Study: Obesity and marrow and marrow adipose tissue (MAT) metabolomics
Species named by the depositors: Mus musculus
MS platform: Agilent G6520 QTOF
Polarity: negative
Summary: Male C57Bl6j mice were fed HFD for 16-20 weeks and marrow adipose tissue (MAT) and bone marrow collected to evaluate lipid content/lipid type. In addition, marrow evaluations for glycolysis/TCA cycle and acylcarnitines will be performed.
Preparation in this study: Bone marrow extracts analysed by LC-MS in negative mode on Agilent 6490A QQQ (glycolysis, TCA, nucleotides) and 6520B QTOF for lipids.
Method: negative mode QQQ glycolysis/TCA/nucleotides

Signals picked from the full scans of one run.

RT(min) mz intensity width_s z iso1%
1.51 572.486 6.1e3 4 1 37
1.51 281.251 5.9e3 10 1 25
1.51 585.347 5.7e3 4 1 31
1.60 816.570 1.7e4 7 1 54
1.60 792.538 1.4e4 8 1 45
1.60 820.568 7.3e3 9 1 42
1.60 840.576 6.9e3 6 1 60
1.60 844.594 6.7e3 7 - -
1.65 584.364 9.8e3 7 - -
1.79 554.347 1.3e5 23 1 28
1.79 556.327 5.3e4 21 1 27
1.79 582.380 3.5e4 24 1 33
1.79 580.359 2.5e4 24 - -
1.79 409.239 1.9e4 22 1 27
1.79 480.313 1.1e4 24 1 31
1.79 533.306 8.2e3 18 - -
1.96 816.578 1.1e5 13 1 48
1.96 818.587 7.1e4 12 1 43
1.96 844.610 6.2e4 11 1 48
1.96 281.251 5.9e4 9 1 20
1.96 840.579 4.7e4 13 1 51
1.96 842.590 3.7e4 13 1 48
1.96 279.235 3.3e4 9 1 19
1.96 646.618 3.0e4 8 1 45
1.96 648.633 2.8e4 8 1 43
1.96 868.611 2.7e4 11 - -
1.96 698.555 1.9e4 9 - -
1.96 536.509 1.6e4 9 1 41
1.96 59.015 1.4e4 21 - -
1.96 697.487 1.3e4 11 - -
1.96 699.525 1.3e4 9 - -
1.96 756.554 1.3e4 11 1 51
1.96 870.627 1.3e4 11 - -
1.96 572.485 1.3e4 13 1 43
1.96 461.367 1.3e4 12 1 29
1.96 866.594 1.1e4 13 1 55
1.96 808.661 1.0e4 6 - -
1.96 708.654 1.0e4 9 1 42
1.96 822.576 9.9e3 12 1 42
1.96 157.125 9.7e3 13 1 12
1.96 742.546 9.0e3 17 1 49
1.96 680.604 8.8e3 9 1 46
1.96 759.571 8.5e3 12 1 45
1.96 782.639 8.4e3 6 - -
1.96 725.525 8.4e3 11 - -
1.96 789.600 7.8e3 11 - -
1.96 796.560 7.7e3 14 1 35
1.96 671.479 7.2e3 12 - -
1.96 790.573 7.0e3 12 1 53
1.96 701.564 6.6e3 10 - -
1.96 784.591 6.5e3 10 1 61
1.96 780.569 6.5e3 8 1 55
1.96 618.585 6.3e3 9 1 47
1.96 766.546 6.2e3 16 1 57
1.96 724.556 6.2e3 7 - -
1.96 814.562 6.0e3 12 - -
1.96 596.530 5.6e3 12 1 53
1.96 714.562 5.5e3 9 - -
1.96 654.566 5.4e3 11 - -
1.96 770.575 5.4e3 14 1 62
1.96 723.507 5.2e3 13 - -
1.96 812.552 4.7e3 10 1 45
1.96 632.603 4.6e3 8 1 39
1.96 673.494 4.6e3 12 - -
1.98 255.235 4.5e4 12 1 17
1.98 429.377 3.8e4 10 1 31
1.98 336.330 3.5e4 10 1 23
1.98 761.585 3.2e4 13 1 45
1.98 684.606 2.9e4 11 1 43
1.98 682.596 2.4e4 11 1 44
1.98 283.266 2.0e4 15 1 17
1.98 616.476 1.4e4 13 1 43
1.98 869.628 1.3e4 11 - -
1.98 656.577 1.3e4 10 1 43
1.98 871.681 1.2e4 8 1 53
1.98 242.178 1.2e4 13 1 18
1.98 620.603 1.2e4 8 1 45
1.98 726.564 1.1e4 9 - -
1.98 864.582 1.0e4 12 1 53
1.98 706.639 1.0e4 9 1 50
1.98 670.589 9.1e3 10 1 45
1.98 788.555 8.7e3 10 - -
1.98 634.618 8.6e3 8 1 52
1.98 644.598 7.5e3 11 1 46
1.98 758.568 7.4e3 11 - -
1.98 389.291 7.0e3 13 1 33
1.98 437.272 6.6e3 15 1 34
1.98 417.327 6.4e3 13 1 29
1.98 253.220 6.3e3 10 1 20
1.98 734.542 6.2e3 12 - -
1.98 727.556 6.0e3 9 1 71
1.98 642.499 5.6e3 10 - -
1.98 828.587 5.4e3 12 1 47
1.98 738.541 5.1e3 15 - -
1.98 413.294 5.1e3 14 1 26
1.98 838.567 4.7e3 12 1 55
1.98 824.591 4.7e3 12 1 58
1.99 435.254 8.5e3 22 - -
1.99 768.556 4.7e3 15 - -
2.01 163.063 2.6e4 15 1 8
